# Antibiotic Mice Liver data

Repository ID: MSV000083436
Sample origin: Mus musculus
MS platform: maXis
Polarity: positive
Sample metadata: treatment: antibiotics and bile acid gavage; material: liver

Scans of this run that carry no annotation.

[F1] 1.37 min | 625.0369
(622.028, 100) (623.033, 26) (540.006, 14) (477.991, 6)
(558.018, 4) (475.994, 3) (541.007, 3) (393.971, 2)
(413.975, 2) (455.987, 2) (415.973, 2) (331.957, 1)
(351.959, 1) (289.941, 1)

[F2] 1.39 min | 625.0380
(622.028, 100) (623.031, 23) (540.005, 16) (477.992, 6)
(558.015, 5) (475.993, 4) (393.970, 3) (455.988, 3)
(541.007, 3) (413.975, 2) (415.973, 2) (331.954, 2)
(351.956, 2) (395.968, 1) (559.014, 1) (478.990, 1)
(457.986, 1) (622.966, 1)

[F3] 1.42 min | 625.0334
(622.029, 100) (623.032, 25) (540.008, 11) (477.991, 6)
(558.019, 5) (475.992, 3) (393.973, 3) (541.012, 3)
(455.987, 3) (415.973, 2) (331.958, 1) (413.977, 1)
(351.954, 1) (559.014, 1) (353.958, 1) (289.944, 1)

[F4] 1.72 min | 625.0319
(622.029, 100) (623.032, 24) (540.006, 12) (477.987, 6)
(558.019, 4) (455.985, 3) (393.973, 3) (475.994, 3)
(541.009, 3) (413.974, 2) (415.972, 2) (331.955, 2)
(353.954, 1)

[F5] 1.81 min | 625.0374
(622.031, 100) (623.034, 26) (540.009, 14) (477.991, 6)
(558.019, 4) (393.970, 4) (541.012, 3) (475.993, 3)
(455.987, 3) (415.974, 2) (413.977, 2) (331.954, 2)
(289.939, 1) (351.961, 1) (333.949, 1)

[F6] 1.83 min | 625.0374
(622.029, 100) (623.032, 29) (540.005, 14) (477.988, 6)
(558.019, 5) (393.970, 4) (475.994, 3) (455.989, 3)
(415.971, 3) (541.011, 3) (413.978, 3) (331.955, 2)
(351.957, 2) (478.995, 1) (269.934, 1) (125.989, 1)
(457.979, 1) (353.954, 1)

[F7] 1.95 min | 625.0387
(622.029, 100) (623.032, 25) (540.004, 16) (477.990, 7)
(558.021, 5) (475.994, 3) (393.970, 3) (455.985, 3)
(541.007, 3) (413.978, 3) (415.973, 2) (351.958, 2)
(331.950, 2) (457.983, 2) (559.015, 1) (621.897, 1)
(289.942, 1) (478.991, 1)

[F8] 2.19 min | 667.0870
(622.028, 100) (539.992, 22) (623.037, 21) (621.957, 8)
(477.994, 7) (515.307, 6) (624.029, 6) (279.125, 6)
(416.960, 5)

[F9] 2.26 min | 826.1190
(622.026, 100) (188.070, 78) (205.098, 26) (189.071, 15)
(623.028, 11) (206.098, 7) (146.062, 7) (621.929, 5)
(624.036, 4) (680.912, 4) (136.081, 4) (644.012, 4)
(228.092, 4) (205.052, 3) (118.065, 3) (472.236, 3)

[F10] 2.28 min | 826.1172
(622.030, 100) (188.071, 51) (205.097, 18) (189.073, 11)
(623.036, 11) (621.965, 5) (206.101, 5) (146.060, 3)
(622.989, 2) (132.081, 1) (447.140, 1)

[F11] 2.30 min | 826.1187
(622.030, 100) (188.070, 46) (205.097, 15) (623.036, 10)
(189.073, 8) (206.102, 5) (146.060, 4) (624.032, 2)
(203.053, 2) (132.077, 1)

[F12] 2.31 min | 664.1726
(622.029, 100) (437.151, 54) (566.192, 42) (567.188, 26)
(548.183, 15) (293.083, 13) (623.042, 12) (535.132, 12)
(203.125, 10) (439.145, 10) (155.082, 9) (261.124, 9)
(231.033, 9) (294.101, 9) (259.106, 8) (293.113, 8)
(438.148, 8) (493.167, 8)

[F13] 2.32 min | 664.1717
(437.150, 100) (622.030, 85) (566.193, 81) (293.096, 65)
(259.108, 26) (438.153, 22) (567.203, 22) (535.123, 18)
(231.042, 17) (568.186, 16) (177.031, 14) (261.127, 12)
(419.146, 11) (155.082, 10) (548.193, 10) (325.104, 9)
(159.058, 9) (454.141, 8)

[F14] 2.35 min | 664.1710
(437.152, 100) (566.195, 69) (293.100, 44) (622.029, 27)
(177.031, 24) (567.200, 21) (259.113, 20) (438.156, 18)
(664.172, 16) (184.096, 14) (439.151, 14) (231.043, 12)
(261.124, 10) (288.063, 9) (335.086, 9) (175.055, 9)
(142.088, 8) (357.086, 8)

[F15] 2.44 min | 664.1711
(437.152, 100) (566.194, 75) (293.098, 41) (177.032, 20)
(567.196, 19) (438.155, 16) (664.166, 15) (259.110, 12)
(439.147, 11) (231.043, 11) (568.190, 10) (535.129, 9)
(622.028, 8) (335.082, 8) (491.162, 8) (261.126, 7)
(548.189, 7) (184.097, 7)

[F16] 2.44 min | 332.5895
(261.127, 100) (130.049, 67) (177.031, 47) (292.089, 42)
(84.045, 26) (184.096, 26) (291.077, 24) (243.041, 21)
(259.112, 18) (293.098, 18) (142.084, 17) (243.117, 12)
(260.110, 11) (227.136, 10) (213.129, 10) (131.048, 10)
(245.095, 10) (262.132, 10)

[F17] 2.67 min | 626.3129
(623.033, 100) (624.038, 21) (274.137, 11) (622.033, 9)
(541.007, 9) (335.159, 7) (394.970, 7) (353.182, 7)
(458.982, 6) (479.986, 6) (181.092, 5) (559.019, 5)
(309.157, 5) (416.971, 5) (540.011, 5) (477.018, 5)
(325.183, 4) (270.145, 4)

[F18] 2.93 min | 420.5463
(136.060, 100) (395.046, 17) (137.066, 14) (173.090, 13)
(129.091, 11) (394.974, 11) (136.034, 9) (315.121, 9)
(181.095, 8) (251.071, 8) (377.015, 8) (348.068, 8)
(161.045, 8) (358.031, 7) (197.125, 7) (133.061, 6)
(267.008, 6) (340.023, 6)

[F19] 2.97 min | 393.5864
(136.062, 100) (243.087, 17) (341.125, 16) (232.082, 8)
(178.070, 8) (359.141, 7) (172.086, 6) (137.061, 5)
(348.067, 4) (214.069, 4) (334.095, 4) (323.113, 2)
(216.031, 2) (97.029, 2) (316.125, 2) (250.091, 2)
(216.077, 2) (288.134, 2)

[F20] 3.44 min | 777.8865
(316.113, 100) (387.149, 48) (227.069, 45) (133.060, 33)
(288.116, 31) (317.116, 26) (245.080, 21) (486.223, 18)
(369.146, 15) (159.077, 13) (262.108, 12) (388.158, 10)
(318.117, 10) (246.080, 9) (88.038, 8) (258.110, 8)
(115.083, 7) (244.079, 7)

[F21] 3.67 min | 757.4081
(284.161, 100) (383.230, 57) (256.164, 19) (185.092, 14)
(285.161, 12) (496.312, 12) (384.230, 11) (375.190, 7)
(243.133, 6) (244.097, 5) (213.158, 5) (497.309, 5)
(133.063, 4) (257.166, 3) (262.106, 3) (86.097, 3)
(129.104, 3) (244.139, 3)

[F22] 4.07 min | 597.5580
(221.128, 100) (226.154, 31) (222.131, 27) (129.101, 24)
(120.082, 24) (249.122, 23) (231.147, 19) (277.118, 19)
(331.157, 18) (276.172, 13) (183.140, 12) (244.135, 11)
(226.118, 11) (130.104, 10) (314.132, 10) (171.149, 9)
(176.108, 8) (183.109, 7)

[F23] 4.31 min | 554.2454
(554.242, 100) (536.239, 53) (537.238, 23) (518.220, 14)
(519.222, 13) (148.006, 11) (159.119, 10) (243.140, 9)
(246.107, 7) (255.156, 7) (538.255, 7) (173.128, 7)
(183.039, 6) (327.206, 6) (160.122, 6) (383.231, 6)
(539.278, 6) (140.077, 5)

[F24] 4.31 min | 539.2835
(148.001, 100) (502.258, 47) (520.275, 36) (484.246, 26)
(521.277, 18) (539.276, 15) (520.206, 13) (503.269, 12)
(502.199, 8) (518.222, 8) (395.252, 8) (413.262, 7)
(480.268, 7) (522.224, 7) (481.295, 7) (522.260, 7)
(357.260, 6) (86.100, 6)

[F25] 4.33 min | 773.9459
(480.277, 100) (481.280, 34) (498.287, 25) (462.266, 22)
(482.278, 9) (499.294, 8) (516.293, 7) (463.269, 7)
(126.021, 3) (500.290, 3) (337.251, 3) (355.265, 2)
(517.302, 2) (483.282, 2) (480.190, 2) (338.257, 1)

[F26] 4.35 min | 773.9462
(480.276, 100) (481.281, 28) (498.288, 24) (462.265, 19)
(482.273, 10) (499.289, 7) (516.298, 7) (463.268, 5)
(126.022, 5) (337.250, 4) (517.298, 3) (500.294, 2)
(355.265, 2) (483.280, 2) (464.266, 2) (338.257, 1)
(518.297, 1) (319.239, 1)

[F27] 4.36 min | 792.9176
(480.277, 100) (462.274, 26) (481.282, 25) (538.284, 22)
(516.290, 19) (498.290, 16) (126.021, 13) (482.280, 12)
(517.316, 10) (500.224, 8) (784.408, 7) (554.238, 6)
(215.125, 6) (203.072, 6) (479.703, 6) (376.205, 6)
(84.048, 5) (382.215, 5)

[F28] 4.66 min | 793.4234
(462.264, 100) (480.275, 62) (516.295, 39) (498.291, 35)
(463.270, 35) (481.278, 27) (538.287, 24) (464.268, 17)
(517.304, 15) (499.290, 13) (337.257, 12) (533.320, 11)
(338.259, 9) (204.080, 9) (539.282, 8) (482.290, 7)
(463.183, 6) (533.275, 6)

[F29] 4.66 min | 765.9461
(462.263, 100) (498.291, 54) (480.279, 45) (463.264, 40)
(516.304, 33) (499.285, 24) (481.276, 15) (464.273, 14)
(518.312, 10) (483.290, 9) (482.277, 9) (517.313, 9)
(227.139, 7) (179.043, 6) (465.291, 6) (500.294, 6)
(134.105, 5) (497.223, 5)

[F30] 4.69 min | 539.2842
(148.003, 100) (484.248, 27) (395.251, 21) (413.268, 16)
(502.267, 15) (359.243, 12) (337.253, 11) (485.249, 10)
(149.998, 10) (462.263, 8) (520.269, 8) (503.252, 6)
(396.252, 6) (486.248, 6) (500.223, 6) (414.268, 6)
(339.257, 6) (378.247, 5)

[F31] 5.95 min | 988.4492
(580.308, 100) (581.306, 41) (628.329, 28) (610.318, 24)
(361.274, 23) (502.294, 22) (120.082, 14) (562.301, 12)
(952.446, 12) (611.321, 11) (159.090, 11) (988.457, 11)
(629.337, 10) (790.388, 9) (129.101, 9) (136.078, 9)
(152.069, 8) (665.355, 8)

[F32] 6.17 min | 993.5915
(542.323, 100) (543.329, 25) (120.079, 12) (184.074, 10)
(104.104, 8) (201.125, 7) (542.239, 7) (544.333, 5)
(86.097, 5) (256.154, 4) (243.135, 4) (147.082, 4)
(279.174, 4) (136.077, 4) (541.300, 3) (524.322, 3)
(869.863, 3) (361.275, 3)

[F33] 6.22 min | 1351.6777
(664.348, 100) (688.347, 95) (689.349, 34) (665.349, 28)
(686.332, 21) (687.329, 7) (670.330, 7) (1351.691, 6)
(652.321, 6) (580.309, 5) (688.259, 5) (604.297, 5)
(690.349, 5) (646.329, 5) (666.337, 5) (224.109, 5)
(628.321, 4) (580.273, 4)

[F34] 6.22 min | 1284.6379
(664.344, 100) (665.344, 28) (628.323, 13) (494.325, 11)
(580.301, 10) (647.340, 9) (666.338, 7) (646.337, 7)
(502.289, 5) (688.331, 5) (581.304, 4) (206.100, 3)
(152.067, 3) (629.322, 2) (629.280, 2) (542.320, 2)
(667.341, 2) (663.344, 2)

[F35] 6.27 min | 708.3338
(196.061, 100) (166.049, 97) (214.070, 46) (361.273, 34)
(232.083, 33) (505.228, 28) (624.289, 17) (168.064, 14)
(184.060, 14) (674.303, 11) (185.060, 9) (173.025, 9)
(326.057, 9) (507.230, 8) (97.046, 7) (195.001, 7)
(156.023, 6) (361.236, 6)

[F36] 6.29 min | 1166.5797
(361.272, 100) (546.284, 39) (362.279, 29) (547.290, 13)
(385.274, 10) (664.339, 6) (502.300, 5) (580.295, 4)
(524.262, 4) (363.281, 4) (242.037, 4) (104.107, 4)
(84.083, 3) (665.277, 3) (546.177, 3) (485.184, 3)
(1051.463, 3) (269.224, 2)

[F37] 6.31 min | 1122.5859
(361.274, 100) (502.295, 70) (362.277, 23) (503.298, 16)
(504.305, 4) (363.284, 3) (385.281, 2) (526.293, 2)
(524.281, 2) (203.178, 2) (330.291, 1) (155.012, 1)
(216.064, 1) (287.236, 1) (269.231, 1) (505.314, 1)

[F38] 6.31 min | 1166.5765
(361.273, 100) (546.277, 29) (548.268, 26) (362.275, 18)
(385.269, 17) (526.291, 12) (547.286, 11) (643.280, 10)
(528.271, 8) (502.291, 8) (549.286, 8) (363.279, 7)
(544.258, 6) (547.392, 6) (524.284, 6) (184.069, 6)
(108.030, 5) (260.059, 5)

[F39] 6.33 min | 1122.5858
(361.275, 100) (502.299, 64) (362.274, 44) (503.304, 26)
(385.272, 9) (184.070, 7) (504.286, 6) (520.343, 5)
(216.061, 5) (526.285, 5) (330.272, 5) (542.332, 5)
(643.290, 5) (335.080, 4) (386.265, 4) (86.095, 4)
(363.273, 4) (200.179, 3)

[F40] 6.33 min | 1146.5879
(385.272, 100) (526.290, 69) (386.276, 25) (527.287, 20)
(184.070, 10) (524.278, 10) (521.350, 8) (520.341, 8)
(643.282, 6) (387.285, 6) (523.284, 5) (362.283, 5)
(337.278, 5) (311.241, 4) (361.265, 4) (546.277, 4)
(522.279, 4) (502.291, 4)

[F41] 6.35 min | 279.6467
(184.072, 100) (124.999, 49) (136.933, 26) (216.978, 25)
(240.096, 22) (86.096, 20) (172.949, 16) (112.987, 14)
(181.032, 14) (180.957, 13) (162.944, 11) (154.938, 10)
(198.969, 9) (104.102, 9) (228.979, 8) (166.063, 8)
(190.959, 8) (210.971, 7)

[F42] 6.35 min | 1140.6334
(520.338, 100) (184.073, 52) (521.342, 32) (522.346, 5)
(185.077, 2) (521.288, 2) (502.331, 2) (570.284, 2)

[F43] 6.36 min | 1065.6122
(520.339, 100) (184.073, 88) (544.340, 39) (521.343, 29)
(1063.671, 19) (545.344, 14) (542.321, 7) (522.343, 6)
(185.076, 4) (543.328, 3) (546.348, 2) (502.330, 2)
(1061.661, 1) (534.353, 1) (526.325, 1) (558.352, 1)

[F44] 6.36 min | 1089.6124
(184.073, 100) (520.338, 79) (544.337, 35) (568.337, 21)
(521.342, 18) (1087.671, 12) (545.338, 10) (569.340, 7)
(542.320, 6) (185.075, 5) (522.344, 4) (546.279, 3)
(546.347, 3) (543.329, 2) (570.345, 2) (104.109, 2)
(287.241, 2) (361.276, 1)

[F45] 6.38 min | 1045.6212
(544.339, 100) (184.072, 78) (545.341, 35) (502.291, 27)
(520.341, 23) (568.338, 9) (521.346, 7) (361.273, 6)
(503.297, 6) (546.345, 6) (185.075, 5) (484.284, 4)
(526.291, 3) (526.321, 3) (569.344, 2) (478.287, 2)
(546.283, 2) (385.272, 2)

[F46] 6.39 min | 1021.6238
(184.073, 100) (520.340, 97) (544.339, 34) (521.344, 27)
(545.339, 14) (526.290, 14) (502.291, 14) (478.291, 12)
(185.077, 7) (522.355, 7) (494.330, 5) (385.280, 5)
(546.358, 4) (524.273, 4) (460.287, 3) (125.002, 3)
(503.291, 3) (361.277, 3)

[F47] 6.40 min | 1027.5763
(526.292, 100) (502.290, 79) (527.290, 32) (385.272, 28)
(503.291, 19) (508.283, 14) (386.275, 11) (524.273, 11)
(361.273, 10) (484.282, 9) (362.276, 6) (528.289, 6)
(509.278, 5) (287.233, 5) (485.291, 4) (504.298, 4)
(526.198, 4) (184.073, 3)

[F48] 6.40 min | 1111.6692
(184.072, 100) (568.338, 63) (544.342, 45) (569.349, 22)
(545.346, 21) (1111.684, 14) (546.276, 13) (590.316, 11)
(568.270, 9) (502.287, 8) (570.285, 8) (526.300, 8)
(361.280, 7) (185.076, 6) (545.301, 6) (544.269, 5)
(385.272, 5) (566.331, 4)

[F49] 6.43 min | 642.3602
(339.290, 100) (340.294, 15) (220.037, 12) (287.068, 6)
(463.217, 5) (188.081, 5) (364.290, 5) (134.063, 4)
(136.120, 4) (184.071, 4) (380.278, 4) (268.233, 4)
(97.102, 4) (111.117, 4) (95.067, 4) (186.126, 4)
(362.282, 3) (139.113, 3)

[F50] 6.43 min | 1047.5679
(520.341, 100) (521.344, 39) (184.073, 29) (544.336, 26)
(522.349, 17) (542.316, 14) (523.346, 13) (104.105, 9)
(545.328, 8) (568.335, 7) (543.321, 5) (185.074, 5)
(502.324, 4) (569.346, 4) (361.270, 3) (521.271, 3)
(568.280, 3) (1039.651, 3)

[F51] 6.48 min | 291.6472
(184.074, 100) (104.105, 47) (228.977, 22) (216.979, 19)
(131.002, 19) (124.996, 14) (112.989, 14) (136.931, 12)
(105.110, 11) (172.956, 11) (166.058, 10) (185.078, 10)
(258.040, 10) (198.968, 9) (154.938, 9) (246.983, 9)
(224.102, 9) (180.958, 8)

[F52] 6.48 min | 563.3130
(507.245, 100) (104.106, 96) (184.073, 72) (526.328, 15)
(508.244, 13) (86.094, 13) (146.976, 11) (544.340, 11)
(507.177, 10) (361.285, 8) (240.100, 7) (527.344, 7)
(479.198, 6) (526.279, 6) (473.193, 5) (550.336, 5)
(258.107, 5) (503.307, 5)

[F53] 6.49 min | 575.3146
(313.273, 100) (314.274, 20) (155.009, 12) (104.106, 7)
(184.069, 6) (544.338, 4) (317.056, 4) (315.287, 4)
(239.236, 4) (537.276, 4) (261.037, 3) (161.133, 3)
(568.319, 3) (173.021, 3) (313.212, 3) (393.231, 3)
(156.012, 3) (335.077, 3)

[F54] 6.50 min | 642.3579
(339.288, 100) (188.092, 32) (152.070, 25) (363.288, 23)
(558.315, 19) (340.290, 18) (206.103, 13) (220.034, 13)
(559.315, 10) (122.059, 9) (173.022, 8) (151.076, 7)
(134.062, 7) (106.069, 6) (540.312, 6) (189.095, 6)
(140.074, 6) (250.052, 6)

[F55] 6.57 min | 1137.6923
(496.337, 100) (184.074, 34) (518.320, 20) (497.343, 18)
(498.345, 9) (1134.132, 8) (568.329, 8) (104.106, 8)
(496.251, 7) (233.167, 6) (101.092, 6) (283.281, 5)
(136.073, 5) (313.238, 5) (199.114, 5) (546.340, 5)
(436.291, 5) (185.069, 5)

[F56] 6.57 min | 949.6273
(496.339, 100) (184.073, 96) (497.343, 24) (185.077, 6)
(498.345, 3) (454.290, 2) (478.329, 2) (497.283, 2)
(313.271, 1) (498.255, 1) (436.276, 1) (518.327, 1)
(496.229, 1)

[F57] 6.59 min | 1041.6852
(184.074, 100) (496.341, 74) (546.359, 45) (547.365, 15)
(1041.686, 15) (497.346, 15) (478.339, 6) (518.329, 5)
(570.349, 5) (498.341, 4) (544.345, 4) (454.286, 3)
(592.336, 3) (548.382, 3) (593.343, 3) (545.328, 3)
(519.344, 3) (520.336, 3)

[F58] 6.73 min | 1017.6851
(496.339, 100) (184.073, 84) (522.353, 80) (1017.691, 33)
(497.341, 26) (523.357, 20) (104.107, 14) (518.317, 11)
(185.076, 8) (520.333, 6) (524.357, 5) (478.325, 5)
(504.340, 3) (625.457, 3) (519.337, 3) (498.345, 3)
(1015.686, 3) (186.077, 2)

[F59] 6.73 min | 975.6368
(496.337, 100) (497.339, 28) (184.073, 10) (498.341, 6)
(104.110, 4) (478.326, 4) (104.090, 2) (339.290, 2)
(499.345, 1) (120.084, 1) (105.107, 1) (496.227, 1)
(480.332, 1) (522.355, 1) (544.349, 1)

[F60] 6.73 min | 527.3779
(184.073, 100) (185.075, 52) (186.077, 30) (125.000, 13)
(197.127, 12) (211.203, 10) (104.107, 9) (339.290, 7)
(243.137, 7) (268.230, 7) (242.146, 4) (86.100, 4)
(216.979, 4) (240.228, 3) (132.105, 3) (187.080, 2)
(127.001, 2) (313.267, 2)

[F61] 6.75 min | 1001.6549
(522.356, 100) (184.073, 91) (523.357, 29) (524.357, 5)
(518.324, 5) (480.314, 5) (185.075, 4) (520.340, 3)
(104.106, 3) (504.343, 3) (519.308, 2) (505.354, 2)
(545.353, 2) (496.342, 2) (98.985, 2) (544.330, 2)
(524.270, 1) (522.235, 1)

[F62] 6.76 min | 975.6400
(496.341, 100) (104.105, 26) (497.337, 24) (184.072, 21)
(485.265, 7) (524.376, 7) (159.090, 7) (136.074, 7)
(496.274, 6) (592.344, 6) (498.355, 6) (544.354, 6)
(478.300, 6) (522.344, 6) (277.150, 5) (478.372, 4)
(497.288, 4) (570.364, 4)

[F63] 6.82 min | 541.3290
(485.263, 100) (104.106, 88) (184.074, 27) (486.264, 15)
(504.338, 14) (339.286, 12) (146.981, 9) (475.213, 6)
(240.096, 4) (485.194, 4) (505.341, 4) (475.177, 3)
(501.233, 3) (441.235, 3) (165.002, 2) (340.291, 2)
(504.272, 2) (523.363, 2)

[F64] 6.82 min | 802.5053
(104.106, 100) (184.073, 67) (544.340, 62) (545.329, 15)
(522.346, 14) (105.109, 10) (486.274, 6) (522.385, 6)
(546.354, 6) (404.112, 5) (523.346, 5) (576.379, 5)

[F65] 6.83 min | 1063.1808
(544.337, 100) (522.350, 60) (104.107, 50) (545.337, 33)
(184.070, 20) (523.359, 17) (542.310, 7) (560.367, 7)
(544.406, 6) (569.337, 6) (251.100, 6) (197.130, 6)
(186.086, 6) (240.148, 5) (546.345, 5)

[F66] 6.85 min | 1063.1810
(544.336, 100) (522.349, 50) (545.336, 27) (104.106, 16)
(546.341, 11) (523.361, 7) (203.087, 6) (1063.195, 5)
(104.093, 5) (560.301, 5) (681.378, 5)

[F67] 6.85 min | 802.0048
(104.105, 100) (544.336, 59) (184.070, 54) (541.340, 10)
(802.014, 10) (485.266, 7) (522.345, 7) (545.342, 6)
(200.105, 6) (544.280, 6) (86.081, 5) (406.188, 5)

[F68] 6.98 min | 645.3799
(341.304, 100) (188.092, 49) (342.307, 31) (294.075, 16)
(152.068, 12) (206.102, 11) (189.094, 11) (140.070, 10)
(542.320, 9) (560.325, 8) (220.037, 8) (561.339, 7)
(170.080, 5) (590.352, 5) (365.309, 5) (122.062, 4)
(188.061, 4) (134.060, 4)

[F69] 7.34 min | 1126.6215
(524.371, 100) (525.378, 43) (104.107, 20) (526.309, 19)
(524.318, 17) (184.071, 15) (546.358, 7) (526.382, 6)
(552.350, 6) (341.296, 5) (527.319, 5) (547.344, 4)

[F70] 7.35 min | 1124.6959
(524.369, 100) (525.373, 20) (104.106, 11) (546.350, 5)
(526.381, 5) (184.073, 4) (547.374, 3) (506.355, 3)
(525.318, 3) (524.259, 2) (526.303, 2) (548.367, 2)
(185.076, 1) (522.358, 1) (523.349, 1) (824.561, 1)

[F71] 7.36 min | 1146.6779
(546.352, 100) (524.364, 40) (547.355, 36) (104.104, 18)
(525.384, 13) (184.075, 9) (546.262, 7) (526.381, 6)
(86.098, 4) (548.346, 4) (548.281, 4) (133.098, 3)

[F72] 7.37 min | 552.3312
(184.073, 100) (104.107, 39) (506.365, 26) (524.372, 23)
(282.003, 10) (105.111, 10) (525.373, 10) (507.359, 9)
(524.256, 9) (300.008, 6) (185.076, 6) (283.999, 6)
(341.299, 4) (342.306, 4) (314.025, 4) (283.975, 4)
(240.086, 4) (318.023, 4)

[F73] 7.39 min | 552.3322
(184.073, 100) (524.368, 25) (104.107, 24) (506.369, 19)
(282.002, 15) (525.371, 14) (507.358, 11) (300.013, 10)
(185.077, 8) (525.273, 7) (524.263, 6) (282.997, 6)
(330.020, 6) (284.013, 5) (550.382, 4) (315.955, 4)
(194.085, 4) (526.368, 4)

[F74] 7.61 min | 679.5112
(351.250, 100) (352.259, 20) (184.075, 15) (547.391, 5)
(159.122, 4) (503.830, 4) (619.369, 4) (149.075, 4)
(80.108, 4) (351.158, 4) (622.035, 4) (304.976, 4)
(196.130, 4)
